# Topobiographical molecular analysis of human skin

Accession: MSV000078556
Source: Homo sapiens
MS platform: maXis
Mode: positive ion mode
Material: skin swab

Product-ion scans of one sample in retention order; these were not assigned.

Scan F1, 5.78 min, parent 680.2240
126.968 3
196.087 2
226.127 3
231.057 3
240.228 2
263.223 3
271.127 3
279.153 3
307.119 3
327.199 2
335.199 2
336.237 3
337.103 44
338.108 16
357.181 2
365.133 100
365.186 5
365.263 3
366.138 16
367.130 4
382.212 2
422.351 2
511.847 3
622.313 2
653.261 2
661.437 3
672.914 2
678.370 5

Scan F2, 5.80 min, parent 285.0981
103.076 9
105.031 87
106.038 7
125.057 8
135.117 7
136.118 6
139.109 6
151.149 10
163.074 100
164.076 21
165.086 6
183.077 6
207.208 6
231.099 7
235.201 12
237.220 8
249.038 13
251.162 7
251.197 16
265.133 7
266.904 8
269.204 7

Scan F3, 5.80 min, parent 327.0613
95.046 15
105.068 23
123.122 17
152.060 100
153.068 28
155.061 13
159.032 13
163.074 13
168.052 31
169.059 13
215.025 24
226.148 13
227.081 23
228.090 33
229.107 13
234.037 17
251.043 21
267.261 13
271.241 15
284.289 14
285.277 19
291.193 19
303.286 22
306.677 13
307.004 13
307.260 17
308.257 22
309.063 13

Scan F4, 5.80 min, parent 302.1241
105.032 20
106.035 8
113.058 5
114.064 5
128.139 3
154.050 3
163.073 100
164.078 14
179.003 4
179.136 4
185.119 4
227.091 4
229.190 3
242.179 4
243.170 4
281.133 4
285.269 3
293.201 4
295.090 4

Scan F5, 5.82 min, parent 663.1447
123.040 10
135.077 9
141.086 9
150.062 9
207.123 9
218.127 10
250.098 9
319.207 9
337.103 100
338.105 30
339.180 10
344.317 9
348.227 9
349.174 9
362.116 9
364.215 11
365.134 27
377.257 9
381.233 9
387.162 10
423.324 9
457.288 10
458.706 10
487.728 9
512.918 9
605.873 9
621.362 10
660.381 9

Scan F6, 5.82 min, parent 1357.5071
95.048 18
107.085 17
131.082 18
169.097 18
183.117 24
193.095 16
225.120 16
231.112 22
233.133 18
271.144 20
556.297 18
795.407 17
881.417 19
938.412 20
997.442 32
1057.449 26
1117.481 20
1119.491 17
1177.506 66
1178.512 36
1237.519 100
1238.532 40
1239.543 20
1297.532 80
1298.553 58
1299.553 46
1353.622 23
1354.622 18

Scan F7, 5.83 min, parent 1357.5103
217.095 18
220.112 24
351.194 20
357.141 21
435.271 19
437.241 18
615.315 19
617.331 19
675.347 23
735.371 24
997.438 23
1057.461 19
1117.483 29
1118.480 34
1119.477 24
1177.504 43
1178.501 39
1179.501 24
1237.520 98
1238.531 39
1239.527 30
1297.546 100
1298.548 75
1299.557 22
1352.604 18
1353.624 56
1354.608 43
1355.621 25

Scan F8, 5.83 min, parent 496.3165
94.075 26
98.981 24
104.106 48
124.998 46
149.139 19
165.991 19
177.088 22
184.072 100
185.076 35
185.138 21
204.991 19
214.111 19
215.116 19
242.188 19
285.269 19
289.180 19
302.160 19
345.177 19
423.247 31
431.153 19
444.280 20
461.320 19
463.296 39
477.824 19
478.330 35
479.321 20
493.249 19
493.312 20

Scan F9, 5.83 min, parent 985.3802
105.072 77
117.065 52
121.094 42
131.086 60
137.086 42
143.086 42
166.076 66
171.113 47
183.113 98
205.097 68
207.116 63
209.128 63
268.169 45
357.145 68
363.229 52
423.249 50
437.313 44
505.262 48
565.270 45
603.324 47
625.297 100
686.319 48
745.344 53
805.357 82
806.375 58
903.422 56
904.424 55
982.477 97

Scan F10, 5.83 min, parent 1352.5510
107.083 26
135.126 23
169.098 35
173.094 33
175.107 32
181.100 32
195.116 41
209.131 25
221.130 30
245.129 27
273.168 27
303.164 27
337.153 30
350.200 27
495.285 63
513.292 28
573.326 27
615.318 27
675.355 32
692.322 30
735.383 27
937.416 32
1117.482 42
1177.508 50
1237.523 100
1238.519 32
1297.536 83
1298.558 40

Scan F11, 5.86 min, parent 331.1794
91.051 5
105.032 28
105.069 4
119.081 4
127.080 7
130.073 5
148.119 6
149.058 100
150.060 13
151.064 4
171.013 5
185.022 4
203.089 5
225.222 4
257.124 5
259.223 4
269.182 5
279.190 5
313.182 19
313.299 5
314.182 5

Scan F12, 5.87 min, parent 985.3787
91.053 34
145.100 31
147.117 25
155.078 23
185.128 30
191.085 28
195.112 27
205.096 34
247.147 27
303.214 31
304.208 30
357.145 100
358.145 43
359.146 27
363.228 23
423.255 34
505.250 30
566.276 29
604.308 27
625.292 30
626.306 31
685.315 30
745.336 32
805.358 23
904.431 53
906.428 24
981.473 60
982.476 66

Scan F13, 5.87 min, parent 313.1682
91.053 8
105.032 39
111.082 4
113.056 3
119.083 4
139.076 4
141.128 3
147.117 4
149.058 100
149.127 3
150.062 5
153.057 9
153.123 4
155.137 3
157.097 3
159.015 4
163.069 3
163.112 4
163.145 3
177.090 3
181.122 5
222.100 4
275.200 6
279.147 3
279.229 4
293.207 5
294.216 3
311.209 4

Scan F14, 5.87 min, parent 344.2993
91.968 4
105.032 39
106.035 9
107.044 2
113.054 3
145.103 3
152.055 4
163.073 100
164.076 14
169.082 4
249.131 4
265.033 3
265.256 3
283.262 10
291.094 4
311.220 3
327.066 3
342.261 3

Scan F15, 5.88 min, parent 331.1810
91.051 4
105.033 30
105.064 4
106.037 4
117.001 4
125.097 4
130.078 5
149.058 100
150.060 9
151.065 4
168.073 9
183.131 5
185.076 4
187.159 4
195.138 5
233.226 4
241.134 4
242.139 4
247.095 4
275.129 5
275.234 4
294.216 4
295.173 4
297.241 5
307.119 5
313.179 20
314.193 5
329.152 4

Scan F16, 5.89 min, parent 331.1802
97.063 13
105.033 29
106.032 7
135.119 6
137.128 7
149.058 100
150.060 16
159.004 10
167.069 16
168.068 6
185.079 10
186.078 5
197.006 6
224.141 6
242.145 5
253.208 8
261.115 5
295.110 7
295.165 6
299.233 5
313.182 27
314.176 5

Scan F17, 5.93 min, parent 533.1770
105.033 20
134.102 4
160.991 7
163.074 10
164.002 5
165.081 4
198.012 5
261.218 4
315.125 5
341.089 5
345.225 5
362.074 4
362.124 100
363.125 6
364.115 7
364.651 6
375.652 5
399.105 5
497.382 9
498.393 6
503.136 21
504.143 9
506.155 4
515.407 6
522.145 7
530.368 5
531.257 5
531.358 10

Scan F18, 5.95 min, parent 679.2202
95.046 2
126.100 4
129.066 4
143.084 3
146.093 2
157.105 3
163.071 4
187.110 3
197.115 2
199.127 3
203.106 2
261.150 2
267.138 2
270.100 3
295.185 3
320.665 3
335.160 6
337.103 100
338.105 26
339.109 4
351.191 4
351.690 3
365.132 64
366.135 14
367.135 3
437.122 2
441.218 2
601.369 3

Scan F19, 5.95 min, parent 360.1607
105.032 30
163.074 100
164.077 10
358.252 2

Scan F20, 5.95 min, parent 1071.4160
117.068 70
129.072 73
143.083 43
145.095 42
157.099 49
167.083 73
169.098 43
181.097 44
193.099 50
208.118 39
210.131 43
221.130 40
234.135 49
273.161 42
275.169 42
329.221 100
390.246 82
449.264 76
591.292 45
592.293 41
651.303 53
711.329 59
712.341 50
771.351 59
831.378 75
892.391 53
951.420 47
1067.509 100

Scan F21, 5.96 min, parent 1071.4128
117.066 34
121.100 58
145.101 67
155.082 41
161.127 32
197.134 36
219.116 32
247.145 33
275.168 43
329.226 51
389.242 39
390.244 75
407.258 33
472.261 33
509.292 40
510.293 37
651.307 89
652.317 34
771.360 39
892.399 44
990.459 70
991.475 40
1011.448 43
1066.499 52
1067.509 100
1068.522 76
1069.446 34
1069.516 43

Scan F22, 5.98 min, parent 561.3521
102.065 37
133.084 83
155.103 35
165.087 54
177.115 44
193.139 35
209.120 51
233.186 61
234.191 39
235.149 32
261.103 54
277.212 53
309.182 32
346.190 32
355.208 32
364.215 40
365.127 53
387.223 37
390.269 37
468.303 32
509.112 36
516.758 33
552.868 94
553.370 100
553.875 35
555.334 49
555.847 39
559.310 49

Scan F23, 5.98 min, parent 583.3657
111.071 37
121.061 47
146.094 43
163.073 47
177.104 42
199.125 38
201.048 38
233.191 65
234.190 48
259.162 37
267.158 100
312.969 38
357.231 43
358.170 37
363.192 37
365.123 37
393.260 45
519.255 48
537.637 40
550.295 40
574.887 40
575.382 90
575.898 40
576.384 42
577.358 57
580.410 40
581.225 38
581.344 40

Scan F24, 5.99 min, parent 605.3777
102.069 12
133.084 10
146.106 12
147.076 10
163.115 10
261.105 43
262.129 10
283.994 11
328.009 10
335.218 14
337.102 13
338.103 28
361.220 10
365.132 100
365.191 16
366.136 43
437.276 10
489.723 10
543.428 9
557.351 10
566.234 11
567.427 10
573.748 9
585.374 15
602.376 11
602.794 10
603.285 13
603.405 21

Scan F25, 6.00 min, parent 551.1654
105.032 15
106.038 2
149.058 100
150.061 13
193.085 38
194.086 7
233.068 2
341.102 11
342.096 3
385.130 2
386.127 2
549.304 2

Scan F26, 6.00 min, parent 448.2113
105.032 38
117.069 5
121.062 8
149.058 31
150.062 8
162.937 5
163.073 100
164.079 9
196.103 5
221.140 6
222.971 7
230.037 5
251.127 6
255.962 8
259.204 6
277.000 6
277.217 10
295.065 10
321.178 6
351.132 14
369.134 14
387.146 10
387.227 6
405.160 12
424.204 6
428.136 7
429.295 6
444.151 6

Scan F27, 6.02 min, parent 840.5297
105.066 34
109.100 34
121.061 49
133.084 88
149.096 48
177.128 40
191.102 54
227.140 42
233.185 72
234.185 69
242.176 38
275.237 38
277.205 38
288.289 37
331.164 37
341.203 46
357.143 37
357.865 34
369.207 35
397.244 37
499.264 37
501.269 37
543.266 37
554.735 51
639.366 37
770.339 37
823.542 100
824.536 89

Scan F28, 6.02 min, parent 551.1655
105.031 25
106.034 10
109.102 5
142.991 5
145.096 5
149.058 100
150.061 10
163.073 12
164.080 5
193.083 36
194.085 10
207.049 5
263.075 7
277.178 5
281.210 5
299.725 5
341.094 9
354.151 6
368.313 5
382.216 5
387.213 9
417.706 5
468.337 5
509.493 5
526.985 6
528.004 7
543.998 5
549.337 9

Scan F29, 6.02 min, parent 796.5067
107.082 27
118.075 30
133.083 54
135.080 17
135.114 20
166.091 21
197.127 17
203.009 21
219.120 17
221.116 19
221.135 30
222.136 20
225.172 17
233.189 100
234.193 19
271.028 17
349.187 17
405.149 17
407.204 19
412.307 17
441.189 21
458.753 19
559.696 18
601.794 21
748.844 17
779.506 58
780.516 33
794.525 21

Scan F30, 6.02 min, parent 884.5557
116.058 59
118.076 56
130.078 73
136.122 62
161.090 59
177.054 100
191.135 82
193.042 56
193.103 62
215.151 88
233.178 62
234.192 62
237.150 65
277.216 100
346.116 56
365.206 59
394.740 82
405.153 65
437.226 68
453.204 56
505.136 56
525.275 62
577.119 59
578.936 68
602.813 65
732.896 65
821.367 71
882.941 82

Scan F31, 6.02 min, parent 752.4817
91.050 33
93.071 28
95.046 37
107.085 28
121.064 26
131.066 25
147.080 54
201.113 26
233.188 56
235.115 27
245.062 26
265.161 28
277.111 27
317.168 25
321.235 29
344.154 27
347.174 27
365.132 59
395.218 26
397.224 32
402.927 27
433.219 26
471.103 28
512.932 27
596.387 30
600.692 27
735.481 97
736.496 100

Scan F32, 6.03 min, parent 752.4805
119.084 66
121.064 33
131.953 34
136.080 36
147.083 34
163.074 93
177.112 36
233.180 95
234.192 47
252.052 36
254.136 33
265.166 56
307.176 56
309.692 33
321.235 40
338.042 38
358.177 33
365.134 67
427.260 41
467.270 41
514.256 47
522.740 36
544.258 40
604.212 88
719.435 38
732.483 38
735.483 96
736.479 100

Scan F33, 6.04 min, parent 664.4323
99.086 5
113.005 5
118.074 7
121.062 7
133.102 8
144.048 5
163.071 12
165.086 5
233.129 5
233.188 7
253.139 5
259.204 5
271.068 5
304.229 5
321.240 5
323.152 5
339.235 6
365.135 100
365.252 5
366.135 22
367.147 7
368.145 5
370.288 5
441.844 5
442.199 5
485.193 5
647.430 28
648.448 7

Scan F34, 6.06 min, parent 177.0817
105.032 100
105.068 6
106.034 10
123.040 17
124.042 6

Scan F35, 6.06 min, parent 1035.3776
105.033 15
160.987 4
163.073 15
178.999 6
197.013 4
291.016 4
341.065 3
351.130 7
369.138 14
387.151 19
388.153 6
391.157 5
405.162 14
406.164 6
423.172 5
433.241 5
571.236 21
572.241 8
573.234 5
589.247 12
590.247 5
693.274 100
694.277 44
695.275 18
696.284 5
697.267 4
711.286 13
712.288 7

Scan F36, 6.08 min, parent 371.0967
105.032 98
106.032 9
117.069 3
119.085 3
132.971 3
163.073 100
164.075 11
165.075 3
176.985 3
191.008 4
209.026 3
213.013 4
214.988 3
255.001 3
262.985 3
293.035 3
309.093 10
311.048 3
313.052 4
315.051 4
316.991 3
336.029 3
353.265 4
357.036 6
368.142 5
369.114 10
369.219 3
369.264 4

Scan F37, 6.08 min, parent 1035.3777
105.032 10
160.991 4
163.075 17
197.010 4
351.126 14
352.128 4
369.135 17
381.097 5
387.150 10
388.162 4
391.165 6
399.113 4
405.158 13
406.162 5
407.157 4
423.164 4
427.183 4
433.240 6
445.189 5
571.238 23
572.242 5
589.251 13
590.248 7
693.274 100
694.279 49
695.274 11
711.285 8
712.290 9

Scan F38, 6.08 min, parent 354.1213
105.032 100
106.034 17
107.083 22
131.089 23
161.095 18
163.048 21
163.074 91
164.071 18
181.031 17
198.135 19
243.049 18
246.009 19
268.050 15
277.213 21
280.107 14
293.115 94
295.222 20
296.307 23
303.080 20
313.301 13
314.180 22
331.192 31
333.302 18
334.010 17
335.228 22
352.331 17

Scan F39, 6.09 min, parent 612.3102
101.057 6
105.032 23
106.035 2
111.042 20
123.041 5
129.052 7
177.089 100
178.092 12
201.110 10
257.067 3
273.167 34
274.171 7
275.078 3
317.131 20
377.194 46
378.196 12
395.203 7
401.215 45
402.218 12
473.271 16
474.276 4
505.240 7
523.255 4
577.297 19
578.299 6
595.309 21
596.310 9
597.317 3

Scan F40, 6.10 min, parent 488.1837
105.032 9
163.072 5
177.089 11
201.111 4
226.082 9
257.067 12
259.079 2
273.162 2
275.078 14
276.081 3
293.089 2
317.131 100
318.133 6
319.127 2
338.040 3
379.100 3
385.116 5
439.162 3
457.172 23
458.177 2

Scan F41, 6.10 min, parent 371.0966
105.033 100
106.038 18
107.039 11
135.121 6
150.003 7
163.073 69
164.077 27
167.012 6
178.103 6
191.005 9
194.977 6
195.061 6
196.981 7
210.984 6
225.002 6
236.003 6
239.135 7
257.000 6
268.263 6
274.038 6
295.041 9
309.092 11
310.091 19
311.050 11
315.049 9
353.269 13
368.143 13
369.114 16

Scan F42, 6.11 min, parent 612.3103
101.058 5
105.032 31
106.035 5
111.043 16
123.043 7
163.071 5
177.089 100
178.092 8
201.109 10
257.067 4
273.167 45
274.169 8
275.080 4
275.173 4
317.132 24
377.192 37
378.194 14
395.204 5
401.215 49
402.218 12
473.270 17
474.276 7
505.243 4
577.298 18
578.306 5
595.312 28
596.315 11
597.315 3

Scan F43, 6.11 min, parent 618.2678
105.030 73
106.039 30
123.044 38
138.985 23
177.084 36
178.092 26
181.122 24
221.128 22
239.163 23
265.166 34
277.150 23
277.216 24
311.055 22
314.120 24
317.128 38
319.122 31
325.123 52
332.134 24
403.226 22
427.104 24
438.356 61
439.359 32
447.752 22
449.213 38
451.226 23
454.254 21
603.410 100
604.404 28

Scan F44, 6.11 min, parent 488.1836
104.039 2
105.031 13
121.065 2
123.041 3
129.020 4
163.070 11
177.087 12
183.069 2
215.087 2
221.954 3
239.059 4
257.068 7
257.986 2
259.071 3
275.080 12
282.107 2
317.130 100
318.131 8
319.124 4
338.046 10
361.082 3
380.108 3
385.114 4
439.164 4
453.352 4
457.173 20
458.178 3
486.074 4

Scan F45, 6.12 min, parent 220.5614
105.032 53
106.038 5
116.999 7
157.051 6
160.992 11
163.033 5
163.074 100
164.075 8
164.976 6
178.999 28
191.053 12
192.010 6
197.008 18
201.062 7
209.022 6
209.061 30
212.065 5
215.022 15
218.066 12

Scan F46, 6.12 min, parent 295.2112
105.068 14
107.085 10
125.093 16
126.069 10
133.095 12
147.114 17
151.110 81
153.091 13
157.102 10
161.100 11
161.129 14
163.145 13
165.126 25
171.101 11
175.116 14
179.143 16
181.121 18
189.128 10
191.182 9
193.119 14
194.018 10
194.122 10
199.155 17
215.017 21
231.210 12
249.221 20
277.215 100
278.216 30

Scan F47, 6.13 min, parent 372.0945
93.069 3
95.080 3
100.078 3
105.032 71
106.034 5
130.980 3
143.129 3
147.119 3
148.994 3
155.098 3
163.074 97
164.079 10
179.014 3
198.186 3
203.108 3
212.982 3
253.011 6
257.009 3
293.030 4
295.044 4
308.088 3
309.096 6
310.094 5
313.059 4
334.272 3
352.675 3
369.153 3
370.111 100

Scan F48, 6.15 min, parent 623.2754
126.091 21
133.086 58
145.095 22
150.134 22
155.068 23
157.085 23
159.110 21
192.109 23
200.136 25
201.110 20
205.162 25
261.173 20
267.177 21
273.252 21
277.216 40
358.192 21
362.120 21
424.196 21
454.220 21
489.283 21
555.339 23
602.340 38
603.329 34
603.410 32
604.408 27
617.358 23
620.436 100
621.441 24

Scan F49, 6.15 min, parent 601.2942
103.055 8
105.067 39
111.042 43
124.079 10
131.080 14
133.086 8
161.122 9
177.113 29
201.108 52
202.113 19
261.107 18
273.249 8
293.180 10
319.694 9
355.162 8
365.134 100
366.136 15
383.212 8
398.203 8
401.376 8
402.216 8
407.321 8
431.718 8
499.277 9
533.380 8
569.787 8
598.331 12
599.299 8

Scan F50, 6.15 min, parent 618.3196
95.081 9
101.058 14
111.043 27
121.070 8
121.094 10
123.080 8
129.051 21
131.068 8
155.108 11
183.095 12
201.109 17
209.053 8
256.165 11
269.192 8
273.171 10
296.225 8
348.672 9
401.218 16
438.352 23
439.361 16
457.365 8
492.322 8
593.221 8
601.321 100
602.321 19
603.327 11
603.400 8
604.414 10

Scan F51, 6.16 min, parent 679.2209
337.102 46
338.106 8
339.107 4
365.134 100
366.136 30
